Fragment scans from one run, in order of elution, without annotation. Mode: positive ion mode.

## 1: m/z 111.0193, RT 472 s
[88.006, 55]; [88.021, 100]; [89.001, 41]; [92.944, 53]; [97.007, 45]; [98.010, 58]; [100.013, 86]; [101.010, 50]; [101.088, 50]; [106.013, 45]; [107.011, 41]; [108.085, 26]; [109.090, 10]

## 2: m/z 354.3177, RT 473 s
[95.088, 38]; [98.916, 42]; [113.084, 42]; [128.091, 45]; [154.083, 45]; [169.139, 51]; [217.161, 37]; [253.216, 33]; [253.283, 30]; [257.145, 39]; [259.990, 36]; [267.037, 36]; [287.828, 33]; [293.209, 22]; [296.938, 35]; [314.306, 23]; [326.799, 47]; [331.220, 32]; [331.304, 100]; [331.773, 56]; [349.319, 25]; [352.216, 36]; [352.398, 33]; [354.321, 35]

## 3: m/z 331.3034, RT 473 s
[105.034, 28]; [111.061, 65]; [125.030, 52]; [135.124, 88]; [147.000, 32]; [149.060, 100]; [150.821, 57]; [218.864, 58]; [262.824, 75]; [295.074, 38]; [308.944, 57]; [313.208, 31]

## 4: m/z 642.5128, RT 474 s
[89.061, 49]; [108.955, 51]; [111.116, 49]; [133.085, 48]; [271.271, 39]; [327.202, 43]; [340.393, 47]; [367.362, 40]; [387.236, 41]; [388.312, 19]; [493.420, 38]; [503.085, 45]; [511.166, 38]; [531.032, 33]; [537.134, 34]; [625.481, 51]; [626.492, 35]; [642.518, 100]

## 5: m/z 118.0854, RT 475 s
[76.091, 11]; [105.517, 23]; [118.086, 100]

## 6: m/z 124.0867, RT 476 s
[123.094, 24]; [124.085, 100]

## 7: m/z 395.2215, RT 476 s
[99.980, 57]; [135.083, 49]; [157.011, 19]; [173.152, 36]; [177.011, 59]; [188.010, 57]; [197.066, 52]; [203.018, 64]; [209.081, 61]; [226.054, 26]; [228.055, 29]; [250.903, 29]; [298.104, 69]; [325.155, 58]; [330.894, 27]; [333.173, 100]; [335.120, 43]; [337.282, 67]; [349.188, 51]; [349.334, 24]; [353.283, 53]; [367.204, 80]; [368.212, 32]; [369.778, 28]; [372.205, 77]; [373.207, 41]; [390.218, 29]; [393.311, 49]

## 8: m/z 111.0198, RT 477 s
[86.959, 29]; [88.003, 65]; [88.026, 57]; [97.028, 100]; [98.961, 36]; [101.010, 44]; [107.026, 54]

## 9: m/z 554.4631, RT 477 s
[85.104, 29]; [111.123, 33]; [133.087, 25]; [133.973, 20]; [177.114, 30]; [184.888, 19]; [221.137, 26]; [223.063, 20]; [255.267, 24]; [282.865, 23]; [284.710, 23]; [285.002, 28]; [289.247, 17]; [297.823, 21]; [301.208, 17]; [301.236, 17]; [327.207, 35]; [355.075, 22]; [357.229, 25]; [365.159, 28]; [371.104, 52]; [391.818, 17]; [502.657, 23]; [513.203, 20]; [528.977, 36]; [536.751, 29]; [537.434, 58]; [554.461, 100]

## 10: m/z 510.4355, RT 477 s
[91.083, 32]; [127.150, 27]; [133.089, 20]; [175.098, 20]; [177.109, 32]; [177.127, 22]; [178.118, 23]; [183.063, 19]; [185.890, 18]; [195.147, 21]; [221.140, 23]; [238.935, 18]; [239.156, 31]; [283.176, 23]; [285.180, 25]; [293.853, 18]; [335.069, 32]; [337.709, 18]; [369.304, 23]; [381.358, 27]; [469.376, 22]; [491.400, 25]; [492.405, 26]; [493.409, 100]; [494.411, 20]; [495.410, 32]; [508.669, 32]; [510.431, 40]

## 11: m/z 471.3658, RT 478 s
[190.905, 10]; [228.905, 11]; [262.928, 12]; [270.008, 8]; [284.938, 8]; [336.921, 7]; [362.172, 14]; [379.838, 9]; [380.047, 7]; [383.333, 5]; [388.147, 8]; [400.833, 9]; [402.878, 10]; [409.794, 7]; [441.042, 7]; [451.401, 9]; [462.719, 5]; [469.298, 6]; [469.384, 8]; [471.368, 100]

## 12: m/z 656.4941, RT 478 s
[89.059, 41]; [123.081, 49]; [199.114, 31]; [211.052, 33]; [214.870, 26]; [256.854, 28]; [285.291, 8]; [294.937, 24]; [302.821, 34]; [325.230, 30]; [373.791, 21]; [398.064, 26]; [427.150, 28]; [443.236, 22]; [465.160, 25]; [485.797, 15]; [489.058, 21]; [499.982, 10]; [515.331, 19]; [533.128, 4]; [564.873, 24]; [570.795, 21]; [589.690, 19]; [596.662, 24]; [611.486, 26]; [632.977, 6]; [650.949, 10]; [656.496, 100]

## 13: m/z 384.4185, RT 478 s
[135.120, 12]; [137.860, 21]; [161.020, 21]; [317.869, 19]; [323.334, 22]; [323.808, 16]; [336.986, 20]; [340.055, 10]; [349.118, 16]; [366.399, 16]; [381.250, 18]; [382.401, 20]; [382.438, 40]; [382.660, 4]; [384.423, 100]

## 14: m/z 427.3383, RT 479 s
[143.989, 2]; [148.983, 11]; [159.965, 11]; [167.041, 17]; [167.059, 7]; [184.891, 18]; [227.272, 4]; [251.902, 11]; [253.223, 12]; [254.724, 14]; [280.819, 4]; [288.919, 18]; [288.969, 3]; [289.118, 3]; [295.860, 17]; [357.800, 13]; [364.836, 10]; [370.095, 10]; [371.163, 18]; [378.781, 16]; [381.840, 18]; [391.759, 13]; [424.050, 18]; [424.127, 9]; [425.287, 9]; [425.369, 18]; [427.338, 100]

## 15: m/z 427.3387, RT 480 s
[118.963, 16]; [230.046, 12]; [296.760, 3]; [312.860, 11]; [338.378, 15]; [346.915, 7]; [368.430, 27]; [369.425, 9]; [377.842, 9]; [388.194, 10]; [398.794, 7]; [400.658, 8]; [402.036, 11]; [406.237, 7]; [422.712, 7]; [425.481, 9]; [427.341, 100]

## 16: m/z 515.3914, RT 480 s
[140.904, 24]; [283.113, 35]; [292.876, 39]; [298.860, 18]; [335.765, 20]; [337.103, 25]; [349.193, 27]; [355.274, 17]; [402.790, 31]; [446.108, 24]; [476.713, 21]; [487.802, 25]; [505.384, 25]; [515.391, 100]

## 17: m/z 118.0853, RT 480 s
[81.617, 31]; [97.540, 20]; [118.087, 100]

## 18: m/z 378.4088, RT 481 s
[89.055, 51]; [90.975, 47]; [91.918, 6]; [133.087, 57]; [136.083, 82]; [234.887, 43]; [253.074, 34]; [287.195, 59]; [296.325, 40]; [299.303, 41]; [307.179, 29]; [308.878, 52]; [310.921, 42]; [319.896, 35]; [319.928, 25]; [339.194, 62]; [357.184, 41]; [361.332, 30]; [378.407, 100]

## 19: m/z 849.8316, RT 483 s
[250.871, 10]; [307.370, 8]; [323.984, 8]; [368.425, 100]; [369.429, 25]; [370.111, 4]; [391.228, 9]; [418.940, 12]; [485.885, 9]; [506.591, 4]; [568.617, 9]; [590.748, 8]; [596.735, 8]; [617.167, 6]; [657.060, 6]; [657.962, 10]; [682.936, 6]; [687.583, 7]; [708.577, 7]; [737.020, 6]; [743.798, 9]; [756.714, 6]; [771.628, 4]; [807.984, 19]; [817.780, 7]; [846.452, 9]; [846.625, 7]; [847.643, 10]

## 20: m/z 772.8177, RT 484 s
[181.943, 4]; [237.980, 4]; [258.012, 3]; [268.104, 4]; [284.261, 3]; [316.099, 5]; [366.437, 3]; [367.861, 3]; [368.425, 100]; [369.428, 21]; [370.434, 5]; [376.780, 3]; [436.827, 4]; [545.078, 3]; [669.249, 3]; [772.829, 17]

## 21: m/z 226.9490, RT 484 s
[114.954, 31]; [139.983, 36]; [158.963, 100]; [161.035, 32]; [161.970, 28]; [184.983, 30]

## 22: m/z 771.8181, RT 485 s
[184.891, 4]; [185.884, 5]; [226.951, 4]; [235.015, 3]; [247.923, 3]; [368.052, 5]; [368.189, 3]; [368.426, 100]; [369.425, 35]; [370.429, 3]; [440.094, 4]; [507.195, 3]; [681.155, 3]; [771.814, 17]

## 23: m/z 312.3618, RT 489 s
[133.087, 24]; [135.967, 21]; [146.911, 19]; [148.087, 28]; [168.037, 33]; [244.862, 15]; [269.326, 25]; [282.210, 3]; [312.364, 100]

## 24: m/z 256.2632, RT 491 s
[95.016, 9]; [95.105, 3]; [97.101, 6]; [188.119, 6]; [218.949, 11]; [218.990, 7]; [226.778, 2]; [227.236, 3]; [231.902, 8]; [236.080, 9]; [238.263, 9]; [244.909, 6]; [251.916, 10]; [256.263, 100]

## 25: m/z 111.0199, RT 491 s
[107.007, 100]; [109.032, 28]

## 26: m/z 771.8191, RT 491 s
[140.068, 8]; [183.208, 8]; [242.845, 9]; [257.001, 8]; [259.013, 8]; [287.717, 8]; [308.092, 9]; [352.787, 7]; [367.755, 5]; [368.342, 8]; [368.424, 100]; [369.429, 28]; [370.431, 6]; [372.831, 7]; [438.945, 6]; [450.815, 6]; [451.089, 8]; [453.779, 6]; [572.701, 7]; [594.591, 8]; [606.038, 9]; [666.737, 5]; [670.181, 8]; [679.036, 7]; [693.482, 6]; [728.974, 6]; [758.017, 6]; [771.815, 13]

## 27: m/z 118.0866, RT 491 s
[80.693, 8]; [118.086, 100]

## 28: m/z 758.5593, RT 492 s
[89.057, 53]; [114.135, 48]; [211.243, 32]; [284.825, 29]; [315.955, 34]; [342.858, 43]; [368.428, 53]; [369.438, 57]; [371.826, 34]; [400.814, 45]; [400.886, 25]; [415.258, 36]; [430.650, 41]; [452.856, 31]; [476.345, 31]; [489.802, 39]; [494.768, 29]; [496.862, 50]; [515.287, 32]; [624.872, 33]; [690.648, 32]; [710.617, 39]; [713.949, 40]; [734.583, 33]; [753.710, 39]; [754.376, 27]; [756.808, 35]; [758.564, 100]

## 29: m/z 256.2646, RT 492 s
[87.995, 29]; [97.099, 21]; [115.968, 15]; [129.169, 14]; [159.078, 23]; [190.110, 7]; [228.148, 16]; [233.907, 13]; [234.890, 16]; [236.890, 13]; [251.917, 21]; [256.262, 100]

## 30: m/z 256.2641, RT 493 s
[84.084, 12]; [165.168, 10]; [189.050, 8]; [213.936, 4]; [219.211, 12]; [224.252, 11]; [227.140, 9]; [228.911, 9]; [233.141, 14]; [233.907, 9]; [238.257, 13]; [251.911, 8]; [252.907, 9]; [256.265, 100]

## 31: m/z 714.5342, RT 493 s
[133.087, 46]; [134.882, 47]; [177.114, 38]; [221.143, 51]; [244.893, 26]; [252.881, 67]; [256.021, 37]; [300.967, 29]; [343.042, 30]; [363.990, 16]; [370.700, 21]; [381.774, 53]; [387.772, 40]; [390.199, 44]; [400.750, 34]; [410.854, 35]; [456.799, 32]; [531.743, 26]; [578.965, 28]; [611.639, 40]; [622.672, 36]; [647.718, 30]; [711.958, 7]; [714.534, 100]

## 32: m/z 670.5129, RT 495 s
[117.052, 32]; [133.087, 29]; [158.965, 30]; [175.954, 22]; [225.095, 24]; [226.945, 25]; [295.115, 27]; [302.206, 24]; [305.244, 16]; [335.765, 28]; [339.238, 22]; [344.775, 16]; [354.727, 26]; [417.212, 29]; [474.857, 17]; [483.395, 26]; [495.741, 11]; [503.352, 10]; [510.438, 37]; [522.750, 34]; [549.254, 9]; [583.695, 19]; [628.514, 25]; [653.510, 34]; [667.465, 15]; [668.529, 24]; [668.575, 17]; [670.508, 100]

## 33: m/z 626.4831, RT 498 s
[87.057, 21]; [117.093, 17]; [177.111, 21]; [222.914, 18]; [284.918, 8]; [287.906, 14]; [309.189, 22]; [360.841, 25]; [364.863, 13]; [368.418, 19]; [383.804, 18]; [422.810, 17]; [424.234, 19]; [443.793, 24]; [460.686, 14]; [484.002, 18]; [495.600, 8]; [557.039, 12]; [581.464, 19]; [597.056, 12]; [610.469, 12]; [611.491, 13]; [611.560, 19]; [624.032, 18]; [624.340, 18]; [624.449, 16]; [624.618, 14]; [626.481, 100]

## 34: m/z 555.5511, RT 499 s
[111.118, 45]; [117.074, 35]; [180.907, 48]; [184.891, 30]; [246.036, 25]; [253.872, 18]; [285.815, 31]; [296.284, 25]; [299.118, 33]; [314.306, 38]; [314.775, 23]; [331.302, 100]; [332.306, 32]; [332.875, 14]; [333.271, 11]; [333.318, 26]; [333.877, 11]; [349.319, 17]; [369.789, 26]; [373.311, 25]; [406.798, 4]; [485.705, 33]; [509.719, 23]; [529.151, 23]; [547.876, 25]

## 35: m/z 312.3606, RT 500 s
[158.960, 16]; [162.905, 17]; [168.039, 11]; [232.883, 15]; [260.923, 12]; [277.279, 22]; [308.839, 21]; [312.364, 100]

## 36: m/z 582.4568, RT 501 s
[177.111, 27]; [184.886, 29]; [239.157, 39]; [244.915, 21]; [253.182, 34]; [253.894, 20]; [255.270, 35]; [258.252, 18]; [280.826, 35]; [304.991, 17]; [342.799, 23]; [379.893, 17]; [416.790, 28]; [428.347, 18]; [442.718, 26]; [443.019, 29]; [448.821, 21]; [472.283, 38]; [537.447, 21]; [538.425, 17]; [553.717, 30]; [560.954, 22]; [564.689, 17]; [565.417, 22]; [565.469, 33]; [580.090, 18]; [580.324, 38]; [582.462, 100]

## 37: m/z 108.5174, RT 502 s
[86.677, 38]; [98.013, 100]; [99.517, 43]; [100.512, 41]; [108.518, 67]

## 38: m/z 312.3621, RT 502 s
[115.964, 18]; [155.193, 7]; [184.997, 9]; [195.012, 13]; [226.978, 7]; [244.847, 12]; [255.878, 18]; [287.893, 20]; [312.364, 100]

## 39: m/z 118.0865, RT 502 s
[118.086, 100]; [118.104, 59]

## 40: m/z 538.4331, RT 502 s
[133.086, 51]; [185.127, 27]; [191.103, 32]; [200.953, 20]; [203.063, 38]; [265.141, 25]; [295.126, 33]; [299.293, 28]; [305.234, 35]; [335.135, 29]; [342.785, 18]; [343.330, 19]; [374.838, 21]; [385.852, 13]; [403.661, 22]; [404.692, 20]; [419.099, 27]; [449.377, 35]; [464.860, 35]; [476.753, 13]; [490.911, 17]; [492.026, 30]; [493.405, 66]; [494.426, 32]; [534.585, 11]; [535.605, 25]; [536.079, 7]; [538.430, 100]

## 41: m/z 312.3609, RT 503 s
[126.050, 17]; [142.072, 17]; [152.199, 11]; [184.886, 13]; [211.162, 17]; [218.899, 15]; [244.918, 13]; [251.909, 17]; [255.900, 11]; [295.139, 19]; [295.208, 14]; [312.362, 100]

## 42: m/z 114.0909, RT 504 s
[111.013, 17]; [112.014, 25]; [114.091, 100]

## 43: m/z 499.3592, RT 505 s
[80.947, 9]; [88.112, 14]; [158.960, 7]; [163.906, 8]; [166.028, 10]; [168.037, 11]; [180.877, 9]; [226.951, 9]; [233.032, 8]; [243.176, 10]; [249.208, 7]; [252.876, 9]; [283.805, 11]; [284.832, 11]; [285.042, 8]; [318.021, 11]; [367.286, 6]; [367.857, 10]; [383.002, 9]; [400.953, 8]; [404.735, 11]; [407.142, 10]; [442.655, 7]; [447.717, 6]; [451.388, 10]; [456.055, 8]; [470.026, 14]; [499.362, 100]

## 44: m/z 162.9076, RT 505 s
[89.990, 27]; [116.983, 55]; [117.955, 59]; [118.965, 38]; [121.963, 43]; [125.987, 48]; [133.983, 55]; [162.907, 100]

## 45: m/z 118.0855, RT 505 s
[108.522, 65]; [118.085, 100]

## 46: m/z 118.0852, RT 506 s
[118.086, 100]; [118.104, 26]

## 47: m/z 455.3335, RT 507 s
[168.037, 8]; [179.951, 10]; [183.798, 6]; [184.891, 6]; [262.876, 11]; [283.056, 4]; [308.944, 3]; [316.895, 13]; [321.869, 8]; [323.158, 9]; [366.818, 5]; [390.207, 2]; [413.214, 6]; [416.807, 9]; [419.306, 7]; [420.211, 5]; [436.379, 8]; [452.945, 9]; [453.728, 8]; [455.333, 100]

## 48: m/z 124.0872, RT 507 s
[114.237, 16]; [124.086, 100]

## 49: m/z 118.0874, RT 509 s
[116.663, 14]; [118.087, 100]

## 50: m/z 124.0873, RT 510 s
[123.965, 12]; [124.034, 7]; [124.084, 100]

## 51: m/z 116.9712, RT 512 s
[106.516, 100]

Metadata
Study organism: Homo sapiens
Acquired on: maXis
Material: personal beauty product
Method: UPLC-Q-TOF maXis positive mode
Project: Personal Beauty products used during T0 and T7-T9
